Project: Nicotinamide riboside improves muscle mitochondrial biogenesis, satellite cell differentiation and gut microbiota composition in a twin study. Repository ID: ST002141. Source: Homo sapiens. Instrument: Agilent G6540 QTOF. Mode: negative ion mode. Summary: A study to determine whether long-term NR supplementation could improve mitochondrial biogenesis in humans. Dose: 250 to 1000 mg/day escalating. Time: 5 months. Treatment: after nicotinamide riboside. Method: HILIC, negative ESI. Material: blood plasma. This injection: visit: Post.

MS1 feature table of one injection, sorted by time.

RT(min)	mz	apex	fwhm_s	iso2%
11.00	693.011	8.1e2	5	-
11.01	380.997	1.3e3	12	-
11.01	416.996	1.2e3	21	-
11.01	532.996	1.1e3	9	-
11.01	661.004	1.1e3	26	-
11.01	494.997	1.0e3	8	-
11.01	568.999	9.7e2	15	-
11.01	656.995	9.5e2	9	-
11.01	643.002	9.4e2	4	-
11.01	292.987	9.3e2	24	-
11.01	310.998	8.4e2	4	-
11.02	336.994	1.1e3	9	-
11.02	536.999	1.1e3	19	-
11.02	498.993	9.9e2	10	-
11.02	705.002	8.8e2	9	-
11.02	943.008	8.6e2	23	-
11.02	653.008	8.6e2	9	-
11.02	815.001	8.0e2	19	-
11.03	394.989	1.3e3	19	-
11.03	561.000	1.2e3	15	-
11.03	651.006	9.6e2	12	-
11.03	758.999	8.9e2	34	-
11.03	799.005	8.8e2	23	-
11.03	699.005	8.8e2	19	-
11.03	741.008	8.8e2	5	-
11.03	781.009	8.1e2	6	-
11.04	342.991	1.1e3	24	-
11.04	901.006	1.1e3	38	-
11.04	312.991	1.1e3	16	-
11.04	765.005	1.1e3	14	-
11.04	609.003	9.6e2	4	-
11.04	756.997	9.3e2	11	-
11.04	212.995	9.2e2	23	-
11.04	593.000	9.1e2	15	-
11.05	655.000	1.3e3	38	-
11.05	565.001	1.2e3	21	-
11.05	334.992	1.1e3	18	-
11.05	555.000	1.1e3	18	-
11.05	448.995	1.1e3	14	-
11.05	444.986	1.1e3	5	-
11.05	558.998	1.1e3	23	-
11.05	550.998	1.0e3	20	-
11.05	648.999	1.0e3	28	-
11.05	600.992	1.0e3	2	-
11.05	581.004	1.0e3	6	-
11.05	693.000	9.3e2	24	-
11.06	478.995	1.1e3	8	-
11.06	371.000	1.0e3	16	-
11.06	410.991	9.6e2	7	-
11.07	422.998	1.3e3	6	-
11.07	442.994	1.2e3	5	-
11.07	400.998	1.1e3	6	-
11.07	662.998	1.1e3	6	-
11.07	711.008	1.0e3	12	-
11.07	330.991	9.4e2	3	-
11.07	991.008	9.1e2	18	-
11.07	778.998	8.1e2	7	-
11.08	430.996	1.3e3	42	-
11.08	302.990	1.0e3	21	-
11.08	897.000	9.1e2	7	-
11.08	797.004	8.7e2	23	-
11.08	891.010	8.7e2	21	-
11.08	871.017	8.4e2	10	-
11.08	801.007	8.3e2	28	-
11.09	569.001	1.2e3	14	-
11.09	354.993	1.1e3	16	-
11.09	610.992	1.1e3	4	-
11.09	316.989	1.1e3	9	-
11.09	352.989	1.0e3	3	-
11.09	861.007	1.0e3	23	-
11.09	292.987	9.8e2	3	-
11.09	815.011	9.7e2	12	-
11.09	859.007	8.6e2	26	-
11.09	829.000	8.5e2	5	-
11.09	743.000	8.5e2	21	-
11.10	486.998	1.3e3	10	-
11.10	506.994	1.3e3	9	-
11.10	562.998	1.2e3	46	-
11.10	630.996	1.2e3	22	-
11.10	579.000	1.1e3	18	-
11.10	510.996	1.1e3	21	-
11.10	623.006	1.0e3	4	-
11.10	807.003	9.8e2	20	-
11.10	236.980	9.5e2	20	-
11.10	793.005	9.0e2	29	-
11.10	684.997	9.0e2	4	-
11.10	785.004	8.7e2	26	-
11.10	857.007	8.3e2	30	-
11.11	502.997	1.3e3	18	-
11.11	470.994	1.2e3	23	-
11.11	402.999	1.2e3	10	-
11.11	679.001	1.2e3	18	-
11.11	667.003	1.2e3	19	-
11.11	619.000	1.1e3	37	-
11.11	713.002	1.0e3	15	-
11.11	706.995	9.6e2	10	-
11.11	414.996	9.6e2	10	-
11.11	841.006	9.0e2	26	-
11.11	1003.012	8.9e2	54	-
11.12	564.994	1.3e3	7	-
11.12	484.998	1.2e3	21	-
11.12	360.994	1.2e3	19	-
11.12	600.999	1.2e3	23	-
11.12	494.986	1.1e3	4	-
11.12	691.001	1.1e3	22	-
11.12	286.992	9.3e2	10	-
11.12	370.993	9.3e2	6	-
11.12	328.988	8.7e2	7	-
11.12	845.000	8.4e2	23	-
11.13	779.003	1.3e3	75	-
11.13	608.993	1.2e3	4	-
11.13	446.997	1.1e3	18	-
11.13	675.004	1.0e3	24	-
11.13	743.011	1.0e3	13	-
11.13	747.005	9.6e2	25	-
11.13	847.005	9.5e2	47	-
11.13	733.005	9.1e2	26	-
11.13	621.005	8.1e2	7	-
11.14	681.004	1.2e3	16	-
11.14	366.991	1.1e3	17	-
11.14	791.007	1.1e3	18	-
11.14	610.999	1.1e3	17	-
11.14	410.998	1.1e3	4	-
11.14	695.000	1.0e3	13	-
11.14	731.006	8.9e2	18	-
11.14	783.005	8.8e2	26	-
11.14	951.006	8.7e2	18	-
11.14	803.012	8.2e2	7	-
11.15	528.999	1.3e3	19	-
11.15	532.996	1.2e3	9	-
11.15	613.000	1.2e3	23	-
11.15	737.003	1.2e3	48	-
11.15	739.000	1.1e3	18	-
11.15	515.002	1.1e3	25	-
11.15	734.999	1.1e3	31	-
11.15	893.004	9.3e2	45	-
11.15	851.003	8.2e2	13	-
11.16	687.001	1.3e3	88	-
11.16	500.992	1.2e3	5	-
11.16	637.004	1.1e3	9	-
11.16	250.994	1.1e3	9	-
11.16	685.005	1.1e3	5	-
11.16	745.001	1.0e3	34	-
11.16	512.992	9.6e2	3	-
11.16	278.991	9.0e2	14	-
11.16	933.013	8.9e2	6	-
11.16	1035.011	8.1e2	24	-
11.17	394.985	1.3e3	11	-
11.17	506.998	1.3e3	12	-
11.17	572.998	1.2e3	39	-
11.17	292.991	1.1e3	6	-
11.17	789.001	1.0e3	29	-
11.17	388.992	1.0e3	7	-
11.17	284.997	9.4e2	19	-
11.17	775.000	8.9e2	17	-
11.17	348.998	8.7e2	6	-
11.18	354.995	1.2e3	25	-
11.18	494.997	1.1e3	6	-
11.18	716.997	1.1e3	31	-
11.18	839.000	9.5e2	9	-
11.18	1009.012	8.8e2	41	-
11.18	328.997	8.6e2	4	-
11.18	1051.007	8.4e2	16	-
11.18	869.005	8.1e2	29	-
11.19	462.997	1.2e3	37	-
11.19	659.002	1.2e3	38	-
11.19	590.997	1.1e3	29	-
11.19	583.000	1.0e3	26	-
11.19	727.003	9.6e2	15	-
11.19	260.997	9.2e2	15	-
11.19	639.000	9.1e2	36	-
11.19	352.995	8.4e2	6	-
11.20	405.000	1.3e3	20	-
11.20	476.996	1.2e3	25	-
11.20	380.995	1.2e3	20	-
11.20	719.007	1.1e3	22	-
11.20	699.001	1.1e3	12	-
11.20	799.002	1.0e3	21	-
11.20	741.001	1.0e3	10	-
11.20	670.997	1.0e3	12	-
11.20	560.996	1.0e3	8	-
11.20	246.999	1.0e3	20	-
11.20	759.007	9.5e2	7	-
11.21	587.003	1.3e3	8	-
11.21	392.992	1.2e3	17	-
11.21	787.006	9.5e2	21	-
11.21	627.001	9.5e2	13	-
11.21	823.002	9.4e2	46	-
11.21	681.007	9.3e2	6	-
11.21	773.009	8.7e2	5	-
11.21	1059.010	8.3e2	8	-
11.21	761.011	8.2e2	10	-
11.22	388.997	1.2e3	5	-
11.22	665.001	1.2e3	28	-
11.22	615.001	1.1e3	28	-
11.22	478.998	1.1e3	10	-
11.22	606.999	1.1e3	24	-
11.22	650.999	1.0e3	12	-
11.22	907.006	9.2e2	61	-
11.22	915.008	8.4e2	37	-
11.22	224.996	8.0e2	10	-
11.23	712.994	1.1e3	4	-
11.23	446.995	1.1e3	14	-
11.23	674.996	9.1e2	7	-
11.23	330.980	8.8e2	6	-
11.23	953.010	8.4e2	30	-
11.24	542.996	1.2e3	73	-
11.24	370.997	1.2e3	14	-
11.24	290.989	1.2e3	9	-
11.24	428.992	1.1e3	7	-
11.24	813.006	1.0e3	32	-
11.25	626.995	1.3e3	3	-
11.25	460.992	1.1e3	6	-
11.25	697.000	1.1e3	33	-
11.25	640.998	1.1e3	26	-
11.25	885.007	9.1e2	18	-
11.25	825.003	9.0e2	26	-
11.25	829.005	8.6e2	9	-
11.26	831.003	1.2e3	46	-
11.26	250.995	1.1e3	7	-
11.26	877.006	9.2e2	53	-
11.26	860.998	8.3e2	7	-
11.27	669.002	1.2e3	18	-
11.27	550.991	1.2e3	4	-
11.27	757.004	1.1e3	18	-
11.27	747.004	1.1e3	35	-
11.27	272.997	1.1e3	41	-
11.27	853.008	9.7e2	25	-
11.27	771.006	9.1e2	34	-
11.29	544.999	1.3e3	8	-
11.29	468.997	1.2e3	27	-
11.29	334.989	1.2e3	5	-
11.29	613.004	1.1e3	16	-
11.29	298.997	1.1e3	29	-
11.29	707.003	1.0e3	37	-
11.29	732.998	9.9e2	13	-
11.29	342.994	9.7e2	4	-
11.29	891.005	9.4e2	61	-
11.29	889.013	9.1e2	5	-
11.29	897.001	8.9e2	7	-
11.29	776.997	8.7e2	13	-
11.29	837.004	8.6e2	28	-
11.29	726.997	8.6e2	10	-
11.30	533.000	1.1e3	6	-
11.30	835.001	1.1e3	8	-
11.30	608.997	1.0e3	15	-
11.30	871.006	9.2e2	35	-
11.30	782.993	9.0e2	4	-
11.30	993.009	8.9e2	37	-
11.31	616.997	1.3e3	24	-
11.31	751.007	1.1e3	28	-
11.31	821.006	9.4e2	30	-
11.31	310.994	9.0e2	8	-
11.32	777.005	1.2e3	18	-
11.32	436.997	1.2e3	28	-
11.32	262.994	1.1e3	73	-
11.32	302.988	1.1e3	6	-
11.32	713.004	1.0e3	17	-
11.32	421.001	9.6e2	5	-
11.32	827.006	9.4e2	21	-
11.32	786.995	9.1e2	4	-
11.32	829.010	8.2e2	5	-
11.33	498.999	1.3e3	26	-
11.33	534.997	1.3e3	37	-
11.33	468.993	1.3e3	9	-
11.33	666.997	1.2e3	11	-
11.33	336.988	1.2e3	13	-
11.33	352.990	1.2e3	14	-
11.33	402.993	1.1e3	10	-
11.33	881.009	1.0e3	34	-
11.33	404.992	9.9e2	11	-
11.33	312.993	9.9e2	11	-
11.34	536.999	1.3e3	20	-
11.34	400.997	1.2e3	5	-
11.34	602.993	1.2e3	21	-
11.34	292.990	1.1e3	6	-
11.34	851.008	1.0e3	17	-
11.34	765.005	1.0e3	13	-
11.34	773.007	9.8e2	4	-
11.34	903.010	9.5e2	29	-
11.34	865.008	9.3e2	39	-
11.35	631.001	1.2e3	41	-
11.35	689.001	1.2e3	45	-
11.35	635.000	1.2e3	31	-
11.35	304.990	1.1e3	7	-
11.35	843.003	1.1e3	46	-
11.35	512.995	1.1e3	7	-
11.35	729.003	9.9e2	28	-
11.35	883.013	8.1e2	6	-
11.36	627.003	1.0e3	13	-
11.36	292.988	9.6e2	8	-
11.36	717.007	9.1e2	6	-
11.36	933.010	8.6e2	7	-
11.36	352.996	8.6e2	4	-
11.37	388.994	1.1e3	4	-
11.37	278.990	9.8e2	19	-
11.37	673.005	9.6e2	7	-
11.37	981.008	8.1e2	34	-
11.38	338.995	1.3e3	9	-
11.38	556.996	1.2e3	37	-
11.38	683.002	1.1e3	50	-
11.38	489.001	1.1e3	5	-
11.38	759.005	1.0e3	26	-
11.39	322.993	1.3e3	42	-
11.39	743.004	1.2e3	19	-
11.39	612.995	1.1e3	7	-
11.39	412.995	1.1e3	15	-
11.39	863.003	1.0e3	41	-
11.39	873.005	9.6e2	48	-
11.39	266.990	9.0e2	3	-
11.39	815.005	8.3e2	12	-
11.39	282.998	8.2e2	15	-
11.40	584.997	1.2e3	37	-
11.40	861.015	1.1e3	9	-
11.40	533.000	1.1e3	2	-
11.40	723.002	1.0e3	75	-
11.40	857.010	9.8e2	13	-
11.40	937.014	8.9e2	6	-
11.40	811.005	8.9e2	20	-
11.41	597.001	1.2e3	42	106
11.41	715.002	1.2e3	29	-
11.41	550.999	1.2e3	13	-
11.41	755.004	1.1e3	49	-
11.41	414.993	1.0e3	12	-
11.41	364.992	1.0e3	6	-
11.41	697.004	9.7e2	10	-
11.41	629.006	8.8e2	8	-
11.41	945.011	8.1e2	4	-
11.42	569.001	1.3e3	17	-
11.42	544.992	1.2e3	12	-
11.42	579.001	1.2e3	28	-
11.42	302.991	1.1e3	8	-
11.42	625.002	1.0e3	9	-
11.42	320.996	9.9e2	28	-
11.42	853.013	8.1e2	6	-
11.42	867.007	8.1e2	9	-
11.42	827.004	8.1e2	12	-
11.43	704.998	1.1e3	19	-
11.43	672.993	1.0e3	6	-
11.43	933.001	9.6e2	6	-
11.44	677.000	1.3e3	35	-
11.44	398.999	1.2e3	7	-
11.44	648.999	1.2e3	35	-
11.44	632.998	1.2e3	64	-
11.44	775.008	9.0e2	4	-
11.44	316.991	8.9e2	24	-
11.45	398.994	1.2e3	12	-
11.45	701.004	1.1e3	50	-
11.45	805.003	1.1e3	62	-
11.45	670.996	1.1e3	9	-
11.45	801.000	1.0e3	28	-
11.45	863.017	1.0e3	4	-
11.45	921.008	9.2e2	47	-
11.45	837.004	9.1e2	21	-
11.45	247.000	8.7e2	10	-
11.45	895.003	8.6e2	31	-
11.45	947.008	8.3e2	36	-
11.46	376.994	1.2e3	6	-
11.46	757.006	1.1e3	20	-
11.46	536.995	1.1e3	13	-
11.46	729.005	1.1e3	47	-
11.46	352.995	1.1e3	6	-
11.46	819.007	1.0e3	70	-
11.46	749.003	9.7e2	26	-
11.46	901.014	9.1e2	9	-
11.47	486.997	1.3e3	40	-
11.47	751.008	1.2e3	9	-
11.47	515.000	1.1e3	18	-
11.47	741.002	9.8e2	17	-
11.47	684.994	9.3e2	4	-
11.47	855.006	8.2e2	8	-
11.48	673.000	1.1e3	11	-
11.48	610.997	1.1e3	10	-
11.48	274.990	1.0e3	17	-
11.48	525.001	1.0e3	7	-
11.48	783.010	9.9e2	13	-
11.48	911.005	9.6e2	17	-
11.48	844.992	9.5e2	4	-
11.49	338.995	1.2e3	2	-
11.49	348.995	1.1e3	17	-
11.49	428.995	1.1e3	15	-
11.49	304.994	1.0e3	10	-
11.49	913.007	9.1e2	24	-
11.49	935.009	8.4e2	43	-
11.50	444.994	1.3e3	40	-
11.50	620.999	1.2e3	34	-
11.50	291.006	1.2e3	12	-
11.50	647.000	1.1e3	32	-
11.50	765.009	1.0e3	5	-
11.50	284.998	9.3e2	7	-
11.50	1031.008	8.8e2	17	-
11.50	793.000	8.3e2	12	-
11.51	360.992	1.3e3	10	-
11.51	785.004	1.1e3	53	-
11.51	248.996	9.6e2	30	-
11.51	824.999	9.0e2	24	-
11.52	655.001	1.3e3	59	-
11.52	256.987	1.2e3	39	-
11.52	302.988	1.2e3	5	-
11.52	456.996	1.1e3	4	-
